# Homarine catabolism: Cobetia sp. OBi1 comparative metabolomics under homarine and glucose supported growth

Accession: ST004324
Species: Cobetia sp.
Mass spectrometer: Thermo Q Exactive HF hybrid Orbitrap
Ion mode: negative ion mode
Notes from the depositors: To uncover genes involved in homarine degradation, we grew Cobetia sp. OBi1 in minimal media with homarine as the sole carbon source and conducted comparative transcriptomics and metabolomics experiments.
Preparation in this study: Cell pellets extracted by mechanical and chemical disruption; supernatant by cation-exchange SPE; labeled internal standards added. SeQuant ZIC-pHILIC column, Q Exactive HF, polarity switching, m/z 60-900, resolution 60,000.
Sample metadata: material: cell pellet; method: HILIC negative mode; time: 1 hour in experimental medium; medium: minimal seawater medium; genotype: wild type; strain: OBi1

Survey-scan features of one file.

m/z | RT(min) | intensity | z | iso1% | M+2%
63.991 | 0.09 | 2.7e5 | - | - | -
126.904 | 0.09 | 2.0e5 | - | - | -
62.984 | 0.09 | 1.2e5 | - | - | -
115.920 | 0.09 | 7.4e4 | - | - | -
88.987 | 0.10 | 3.0e5 | - | - | -
87.019 | 0.10 | 3.0e5 | - | - | -
100.984 | 0.10 | 2.9e5 | - | - | -
115.003 | 0.10 | 2.8e5 | - | - | -
131.035 | 0.10 | 2.7e5 | - | - | -
99.019 | 0.10 | 2.7e5 | - | - | -
95.024 | 0.10 | 2.7e5 | - | - | -
82.960 | 0.10 | 2.7e5 | - | - | -
163.062 | 0.10 | 2.7e5 | - | - | -
105.045 | 0.10 | 2.6e5 | - | - | -
107.024 | 0.10 | 2.5e5 | - | - | -
124.051 | 0.10 | 2.2e5 | - | - | -
123.055 | 0.10 | 2.2e5 | - | - | -
93.008 | 0.10 | 2.2e5 | - | - | -
99.925 | 0.10 | 2.1e5 | - | - | -
130.040 | 0.10 | 2.1e5 | - | - | -
121.051 | 0.10 | 2.0e5 | - | - | -
150.066 | 0.10 | 2.0e5 | - | - | -
100.039 | 0.10 | 2.0e5 | - | - | -
157.051 | 0.10 | 1.9e5 | - | - | -
114.019 | 0.10 | 1.8e5 | - | - | -
90.009 | 0.10 | 1.8e5 | - | - | -
171.067 | 0.10 | 1.8e5 | - | - | -
65.997 | 0.10 | 1.8e5 | - | - | -
175.062 | 0.10 | 1.7e5 | - | - | -
110.035 | 0.10 | 1.7e5 | - | - | -
82.040 | 0.10 | 1.7e5 | - | - | -
122.024 | 0.10 | 1.6e5 | - | - | -
125.035 | 0.10 | 1.6e5 | - | - | -
103.003 | 0.10 | 1.5e5 | - | - | -
69.008 | 0.10 | 1.5e5 | - | - | -
74.024 | 0.10 | 1.5e5 | - | - | -
133.051 | 0.10 | 1.5e5 | - | - | -
111.019 | 0.10 | 1.5e5 | - | - | -
159.067 | 0.10 | 1.5e5 | - | - | -
137.035 | 0.10 | 1.4e5 | - | - | -
149.046 | 0.10 | 1.4e5 | - | - | -
112.014 | 0.10 | 1.3e5 | - | - | -
94.029 | 0.10 | 1.3e5 | - | - | -
142.050 | 0.10 | 1.3e5 | - | - | -
162.066 | 0.10 | 1.2e5 | - | - | -
115.014 | 0.10 | 9.3e4 | - | - | -
112.039 | 0.10 | 9.1e4 | - | - | -
84.019 | 0.10 | 9.0e4 | - | - | -
189.078 | 0.10 | 8.7e4 | - | - | -
152.046 | 0.10 | 8.6e4 | - | - | -
139.050 | 0.10 | 8.5e4 | - | - | -
123.019 | 0.10 | 8.1e4 | - | - | -
160.051 | 0.10 | 7.9e4 | - | - | -
164.046 | 0.10 | 7.9e4 | - | - | -
127.050 | 0.10 | 7.9e4 | - | - | -
120.019 | 0.10 | 7.8e4 | - | - | -
102.019 | 0.10 | 7.6e4 | - | - | -
140.046 | 0.10 | 7.2e4 | - | - | -
110.024 | 0.10 | 7.0e4 | - | - | -
173.046 | 0.10 | 6.9e4 | - | - | -
202.073 | 0.10 | 6.8e4 | - | - | -
146.035 | 0.10 | 6.7e4 | - | - | -
116.034 | 0.10 | 6.2e4 | - | - | -
84.044 | 0.10 | 6.2e4 | - | - | -
141.030 | 0.10 | 4.2e4 | - | - | -
154.942 | 0.12 | 2.5e5 | - | - | -
156.940 | 0.12 | 1.0e5 | - | - | -
128.009 | 0.12 | 1.0e5 | - | - | -
144.975 | 0.12 | 9.5e4 | - | - | -
137.023 | 0.12 | 8.2e4 | - | - | -
162.959 | 0.12 | 7.4e4 | - | - | -
166.957 | 0.12 | 6.6e4 | - | - | -
158.934 | 0.12 | 6.2e4 | - | - | -
116.958 | 0.12 | 3.6e4 | - | - | -
118.941 | 0.14 | 2.6e5 | - | - | -
98.955 | 0.14 | 2.1e5 | - | - | -
181.937 | 0.14 | 6.0e4 | - | - | -
194.927 | 0.14 | 5.6e4 | - | - | -
160.948 | 0.14 | 3.5e4 | - | - | -
97.958 | 0.14 | 3.4e4 | - | - | -
61.997 | 0.15 | 2.7e5 | - | - | -
129.018 | 0.17 | 4.8e4 | - | - | -
111.055 | 0.19 | 2.1e5 | - | - | -
81.045 | 0.19 | 2.1e5 | - | - | -
186.078 | 0.19 | 1.7e5 | - | - | -
138.066 | 0.19 | 1.4e5 | - | - | -
177.077 | 0.19 | 1.4e5 | - | - | -
108.056 | 0.19 | 1.3e5 | - | - | -
134.071 | 0.19 | 1.2e5 | - | - | -
250.145 | 0.19 | 1.1e5 | - | - | -
172.062 | 0.19 | 1.0e5 | - | - | -
201.981 | 0.19 | 8.2e4 | - | - | -
104.024 | 0.19 | 8.0e4 | - | - | -
161.082 | 0.19 | 7.1e4 | - | - | -
212.131 | 0.19 | 5.1e4 | - | - | -
188.057 | 0.19 | 4.3e4 | - | - | -
211.062 | 0.19 | 3.1e4 | - | - | -
130.930 | 0.20 | 7.7e4 | - | - | -
312.172 | 0.20 | 3.0e4 | - | - | -
133.051 | 0.22 | 2.8e5 | - | - | -
105.045 | 0.22 | 2.7e5 | - | - | -
130.040 | 0.22 | 2.6e5 | - | - | -
121.051 | 0.22 | 2.3e5 | - | - | -
163.062 | 0.22 | 2.3e5 | - | - | -
148.051 | 0.22 | 2.1e5 | - | - | -
118.040 | 0.22 | 2.0e5 | - | - | -
110.035 | 0.22 | 2.0e5 | - | - | -
122.035 | 0.22 | 1.8e5 | - | - | -
124.051 | 0.22 | 1.7e5 | - | - | -
147.067 | 0.22 | 1.7e5 | - | - | -
157.051 | 0.22 | 1.7e5 | - | - | -
171.067 | 0.22 | 1.6e5 | - | - | -
159.067 | 0.22 | 1.6e5 | - | - | -
93.008 | 0.22 | 1.4e5 | - | - | -
162.067 | 0.22 | 1.2e5 | - | - | -
108.019 | 0.22 | 1.0e5 | - | - | -
144.056 | 0.22 | 1.0e5 | - | - | -
116.024 | 0.22 | 1.0e5 | - | - | -
61.017 | 0.22 | 9.7e4 | - | - | -
135.067 | 0.22 | 8.2e4 | - | - | -
135.055 | 0.22 | 6.5e4 | - | - | -
185.083 | 0.22 | 6.3e4 | - | - | -
89.013 | 0.22 | 5.7e4 | - | - | -
184.062 | 0.22 | 5.4e4 | - | - | -
164.082 | 0.22 | 4.6e4 | - | - | -
156.056 | 0.22 | 4.4e4 | - | - | -
158.046 | 0.22 | 4.4e4 | - | - | -
174.067 | 0.22 | 4.1e4 | - | - | -
122.071 | 0.22 | 4.0e4 | - | - | -
142.040 | 0.22 | 3.5e4 | - | - | -
109.051 | 0.22 | 3.1e4 | - | - | -
107.024 | 0.24 | 1.3e5 | - | - | -
76.987 | 0.27 | 2.9e5 | - | - | -
227.174 | 0.31 | 3.5e4 | - | - | -
198.954 | 0.32 | 3.2e4 | - | - | -
98.965 | 0.39 | 3.6e4 | - | - | -
157.086 | 0.41 | 3.4e4 | - | - | -
76.987 | 0.43 | 8.3e4 | - | - | -
206.046 | 0.43 | 3.5e4 | - | - | -
265.157 | 0.45 | 3.9e4 | - | - | -
61.027 | 0.48 | 1.0e5 | - | - | -
103.039 | 0.48 | 1.0e5 | - | - | -
258.081 | 0.48 | 8.0e4 | - | - | -
117.091 | 0.48 | 5.7e4 | - | - | -
98.966 | 0.48 | 5.6e4 | - | - | -
248.582 | 0.48 | 5.0e4 | - | - | -
276.932 | 0.48 | 3.7e4 | - | - | -
159.067 | 0.50 | 2.8e5 | - | - | -
163.062 | 0.50 | 2.7e5 | - | - | -
148.051 | 0.50 | 2.7e5 | - | - | -
186.078 | 0.50 | 2.6e5 | - | - | -
90.009 | 0.50 | 2.5e5 | - | - | -
134.035 | 0.50 | 2.4e5 | - | - | -
150.066 | 0.50 | 2.3e5 | - | - | -
116.024 | 0.50 | 2.1e5 | - | - | -
96.056 | 0.50 | 2.1e5 | - | - | -
144.056 | 0.50 | 2.0e5 | - | - | -
173.083 | 0.50 | 1.8e5 | - | - | -
148.112 | 0.50 | 1.7e5 | - | - | -
189.077 | 0.50 | 1.5e5 | - | - | -
283.639 | 0.50 | 1.5e5 | - | - | -
135.067 | 0.50 | 1.3e5 | - | - | -
138.066 | 0.50 | 1.1e5 | - | - | -
188.093 | 0.50 | 1.0e5 | - | - | -
283.629 | 0.50 | 1.0e5 | - | - | -
160.062 | 0.50 | 8.7e4 | - | - | -
93.019 | 0.50 | 8.4e4 | - | - | -
108.019 | 0.50 | 7.8e4 | - | - | -
135.035 | 0.50 | 6.4e4 | - | - | -
143.035 | 0.50 | 6.3e4 | - | - | -
227.165 | 0.50 | 5.1e4 | - | - | -
165.077 | 0.50 | 4.5e4 | - | - | -
109.941 | 0.50 | 3.8e4 | - | - | -
91.980 | 0.50 | 3.6e4 | - | - | -
185.154 | 0.50 | 3.2e4 | - | - | -
63.961 | 0.52 | 6.8e4 | - | - | -
111.044 | 0.52 | 3.2e4 | - | - | -
61.017 | 0.53 | 1.0e5 | - | - | -
206.163 | 0.53 | 7.4e4 | - | - | -
116.933 | 0.55 | 2.6e5 | - | - | -
211.277 | 0.55 | 1.1e5 | - | - | -
212.876 | 0.55 | 1.1e5 | - | - | -
212.133 | 0.57 | 9.4e4 | - | - | -
127.039 | 0.57 | 4.5e4 | - | - | -
146.965 | 0.57 | 4.1e4 | - | - | -
61.009 | 0.57 | 3.8e4 | - | - | -
117.055 | 0.57 | 3.3e4 | - | - | -
124.051 | 0.62 | 2.7e5 | - | - | -
66.009 | 0.62 | 2.6e5 | - | - | -
122.035 | 0.62 | 2.5e5 | - | - | -
95.024 | 0.62 | 2.5e5 | - | - | -
110.035 | 0.62 | 2.3e5 | - | - | -
107.024 | 0.62 | 1.6e5 | - | - | -
134.071 | 0.62 | 1.5e5 | - | - | -
110.043 | 0.62 | 8.0e4 | - | - | -
187.062 | 0.62 | 7.9e4 | - | - | -
119.024 | 0.62 | 7.3e4 | - | - | -
146.097 | 0.62 | 6.8e4 | - | - | -
68.024 | 0.62 | 6.6e4 | - | - | -
202.073 | 0.62 | 6.3e4 | - | - | -
108.038 | 0.62 | 5.2e4 | - | - | -
206.046 | 0.62 | 5.0e4 | - | - | -
123.019 | 0.62 | 5.0e4 | - | - | -
93.019 | 0.62 | 4.9e4 | - | - | -
198.078 | 0.64 | 9.5e4 | - | - | -
183.067 | 0.64 | 6.2e4 | - | - | -
239.105 | 0.64 | 3.5e4 | - | - | -
81.045 | 0.65 | 1.9e5 | - | - | -
138.066 | 0.65 | 1.2e5 | - | - | -
123.067 | 0.65 | 6.0e4 | - | - | -
152.046 | 0.65 | 4.9e4 | - | - | -
85.040 | 0.65 | 4.1e4 | - | - | -
211.062 | 0.65 | 3.7e4 | - | - | -
171.067 | 0.67 | 2.8e5 | - | - | -
159.067 | 0.67 | 2.7e5 | - | - | -
157.051 | 0.67 | 2.6e5 | - | - | -
163.062 | 0.67 | 2.6e5 | - | - | -
150.066 | 0.67 | 2.6e5 | - | - | -
148.051 | 0.67 | 2.5e5 | - | - | -
123.055 | 0.67 | 2.5e5 | - | - | -
134.035 | 0.67 | 2.4e5 | - | - | -
147.067 | 0.67 | 2.2e5 | - | - | -
186.078 | 0.67 | 2.2e5 | - | - | -
96.056 | 0.67 | 1.8e5 | - | - | -
162.067 | 0.67 | 1.7e5 | - | - | -
146.071 | 0.67 | 1.6e5 | - | - | -
177.077 | 0.67 | 1.4e5 | - | - | -
175.062 | 0.67 | 1.4e5 | - | - | -
121.040 | 0.67 | 1.3e5 | - | - | -
108.056 | 0.67 | 1.3e5 | - | - | -
89.013 | 0.67 | 1.2e5 | - | - | -
161.082 | 0.67 | 9.9e4 | - | - | -
93.008 | 0.67 | 9.9e4 | - | - | -
119.060 | 0.67 | 9.1e4 | - | - | -
156.056 | 0.67 | 8.7e4 | - | - | -
174.078 | 0.67 | 8.4e4 | - | - | -
149.046 | 0.67 | 8.4e4 | - | - | -
216.089 | 0.67 | 7.9e4 | - | - | -
135.055 | 0.67 | 7.6e4 | - | - | -
225.089 | 0.67 | 7.4e4 | - | - | -
115.029 | 0.67 | 7.3e4 | - | - | -
158.072 | 0.67 | 5.9e4 | - | - | -
148.062 | 0.67 | 5.0e4 | - | - | -
122.071 | 0.67 | 4.8e4 | - | - | -
84.027 | 0.67 | 4.2e4 | - | - | -
172.007 | 0.67 | 4.1e4 | - | - | -
117.045 | 0.67 | 3.5e4 | - | - | -
199.073 | 0.67 | 3.3e4 | - | - | -
100.039 | 0.69 | 1.3e5 | - | - | -
184.062 | 0.72 | 5.5e4 | - | - | -
98.966 | 0.72 | 4.4e4 | - | - | -
227.057 | 0.72 | 3.7e4 | - | - | -
198.954 | 0.72 | 3.5e4 | - | - | -
61.998 | 0.74 | 1.3e5 | - | - | -
212.133 | 0.74 | 7.5e4 | - | - | -
258.921 | 0.74 | 5.6e4 | - | - | -
170.027 | 0.74 | 3.8e4 | - | - | -
285.271 | 0.74 | 3.6e4 | - | - | -
93.018 | 0.74 | 3.6e4 | - | - | -
107.933 | 0.74 | 3.0e4 | - | - | -
128.009 | 0.76 | 8.4e4 | - | - | -
292.192 | 0.76 | 4.1e4 | - | - | -
109.941 | 0.78 | 4.6e4 | - | - | -
234.932 | 0.79 | 3.5e4 | - | - | -
117.928 | 0.81 | 1.3e5 | - | - | -
140.993 | 0.81 | 1.0e5 | - | - | -
227.149 | 0.81 | 5.0e4 | - | - | -
208.934 | 0.83 | 5.5e4 | - | - | -
132.928 | 0.83 | 4.2e4 | - | - | -
61.009 | 0.83 | 3.8e4 | - | - | -
336.899 | 0.85 | 6.4e4 | - | - | -
78.918 | 0.85 | 4.6e4 | - | - | -
61.017 | 0.90 | 1.2e5 | - | - | -
116.034 | 0.90 | 3.2e4 | - | - | -
61.002 | 0.91 | 1.6e5 | - | - | -
112.014 | 0.91 | 7.5e4 | - | - | -
133.051 | 0.93 | 2.1e5 | - | - | -
66.008 | 0.93 | 1.4e5 | - | - | -
173.083 | 0.93 | 6.8e4 | - | - | -
292.891 | 0.93 | 6.3e4 | - | - | -
265.157 | 0.93 | 4.6e4 | - | - | -
93.018 | 0.93 | 3.2e4 | - | - | -
165.040 | 0.93 | 3.0e4 | - | - | -
76.987 | 0.95 | 2.4e5 | - | - | -
122.035 | 0.95 | 1.4e5 | - | - | -
61.027 | 0.95 | 5.2e4 | - | - | -
109.051 | 0.95 | 4.8e4 | - | - | -
200.094 | 0.95 | 4.8e4 | - | - | -
107.037 | 0.95 | 4.8e4 | - | - | -
184.062 | 0.95 | 4.1e4 | - | - | -
138.030 | 0.95 | 3.5e4 | - | - | -
201.078 | 0.95 | 3.2e4 | - | - | -
140.046 | 0.95 | 3.1e4 | - | - | -
203.093 | 0.95 | 3.0e4 | - | - | -
152.034 | 0.98 | 3.6e4 | - | - | -
61.009 | 0.98 | 3.4e4 | - | - | -
105.045 | 1.00 | 2.2e5 | - | - | -
130.040 | 1.00 | 2.0e5 | - | - | -
148.051 | 1.00 | 1.7e5 | - | - | -
171.067 | 1.00 | 1.6e5 | - | - | -
150.066 | 1.00 | 1.5e5 | - | - | -
157.051 | 1.00 | 1.5e5 | - | - | -
186.078 | 1.00 | 1.3e5 | - | - | -
144.056 | 1.00 | 8.3e4 | - | - | -
119.060 | 1.00 | 7.4e4 | - | - | -
162.078 | 1.00 | 6.5e4 | - | - | -
185.082 | 1.00 | 6.2e4 | - | - | -
225.089 | 1.00 | 5.3e4 | - | - | -
160.051 | 1.00 | 4.9e4 | - | - | -
148.062 | 1.00 | 4.8e4 | - | - | -
160.062 | 1.00 | 4.6e4 | - | - | -
216.089 | 1.00 | 4.3e4 | - | - | -
173.046 | 1.00 | 4.3e4 | - | - | -
161.046 | 1.00 | 4.2e4 | - | - | -
239.106 | 1.00 | 4.0e4 | - | - | -
156.056 | 1.00 | 4.0e4 | - | - | -
185.010 | 1.00 | 3.8e4 | - | - | -
227.144 | 1.00 | 3.7e4 | - | - | -
108.038 | 1.00 | 3.7e4 | - | - | -
191.093 | 1.00 | 3.7e4 | - | - | -
119.024 | 1.00 | 3.4e4 | - | - | -
92.032 | 1.00 | 3.2e4 | - | - | -
313.931 | 1.02 | 8.2e4 | - | - | -
120.056 | 1.05 | 2.9e5 | - | - | -
136.051 | 1.05 | 1.8e5 | - | - | -
111.055 | 1.05 | 1.7e5 | - | - | -
131.035 | 1.05 | 1.7e5 | - | - | -
118.040 | 1.05 | 1.7e5 | - | - | -
81.045 | 1.05 | 1.6e5 | - | - | -
134.035 | 1.05 | 1.4e5 | - | - | -
159.067 | 1.05 | 1.3e5 | - | - | -
107.024 | 1.05 | 1.2e5 | - | - | -
138.066 | 1.05 | 1.1e5 | - | - | -
172.062 | 1.05 | 9.7e4 | - | - | -
177.077 | 1.05 | 9.6e4 | - | - | -
310.902 | 1.05 | 8.6e4 | - | - | -
123.067 | 1.05 | 6.8e4 | - | - | -
104.024 | 1.05 | 6.2e4 | - | - | -
187.062 | 1.05 | 4.7e4 | - | - | -
164.082 | 1.05 | 4.4e4 | - | - | -
119.035 | 1.05 | 3.3e4 | - | - | -
171.102 | 1.05 | 3.0e4 | - | - | -
194.939 | 1.09 | 1.3e5 | - | - | -
332.884 | 1.09 | 3.1e4 | - | - | -
173.957 | 1.14 | 1.3e5 | - | - | -
127.039 | 1.14 | 3.1e4 | - | - | -
232.924 | 1.16 | 1.2e5 | - | - | -
117.928 | 1.16 | 9.8e4 | - | - | -
155.946 | 1.17 | 3.9e4 | - | - | -
151.039 | 1.19 | 3.2e4 | - | - | -
224.038 | 1.19 | 3.1e4 | - | - | -
234.932 | 1.23 | 3.6e4 | - | - | -
198.954 | 1.23 | 3.0e4 | - | - | -
157.011 | 1.27 | 8.8e4 | - | - | -
146.024 | 1.27 | 8.5e4 | - | - | -
235.121 | 1.28 | 1.3e5 | - | - | -
212.131 | 1.28 | 7.5e4 | - | - | -
93.020 | 1.28 | 7.2e4 | - | - | -
68.024 | 1.28 | 6.8e4 | - | - | -
241.217 | 1.28 | 4.6e4 | - | - | -
84.019 | 1.28 | 4.5e4 | - | - | -
76.987 | 1.30 | 1.9e5 | - | - | -
174.954 | 1.30 | 9.1e4 | - | - | -
175.062 | 1.30 | 8.8e4 | - | - | -
123.067 | 1.30 | 5.5e4 | - | - | -
165.077 | 1.30 | 4.8e4 | - | - | -
165.040 | 1.30 | 3.4e4 | - | - | -
184.062 | 1.30 | 3.1e4 | - | - | -
109.051 | 1.30 | 3.1e4 | - | - | -
84.027 | 1.32 | 3.8e4 | - | - | -
61.009 | 1.32 | 3.5e4 | - | - | -
221.154 | 1.33 | 9.8e4 | - | - | -
212.877 | 1.33 | 7.9e4 | - | - | -
164.035 | 1.33 | 4.5e4 | - | - | -
68.013 | 1.35 | 3.0e5 | - | - | -
145.051 | 1.35 | 2.6e5 | - | - | -
136.051 | 1.35 | 2.3e5 | - | - | -
61.002 | 1.35 | 2.1e5 | - | - | -
133.051 | 1.35 | 2.1e5 | - | - | -
163.062 | 1.35 | 1.8e5 | - | - | -
124.051 | 1.35 | 1.7e5 | - | - | -
66.009 | 1.35 | 1.7e5 | - | - | -
147.067 | 1.35 | 1.6e5 | - | - | -
150.066 | 1.35 | 1.6e5 | - | - | -
148.051 | 1.35 | 1.4e5 | - | - | -
69.008 | 1.35 | 1.2e5 | - | - | -
67.029 | 1.35 | 1.2e5 | - | - | -
138.066 | 1.35 | 1.2e5 | - | - | -
122.035 | 1.35 | 1.1e5 | - | - | -
121.040 | 1.35 | 1.0e5 | - | - | -
336.327 | 1.35 | 9.7e4 | - | - | -
90.009 | 1.35 | 9.5e4 | - | - | -
134.071 | 1.35 | 9.3e4 | - | - | -
186.078 | 1.35 | 9.1e4 | - | - | -
162.066 | 1.35 | 8.9e4 | - | - | -
177.077 | 1.35 | 8.8e4 | - | - | -
173.083 | 1.35 | 7.7e4 | - | - | -
144.056 | 1.35 | 7.4e4 | - | - | -
659.466 | 1.35 | 7.1e4 | - | - | -
98.035 | 1.35 | 4.3e4 | - | - | -
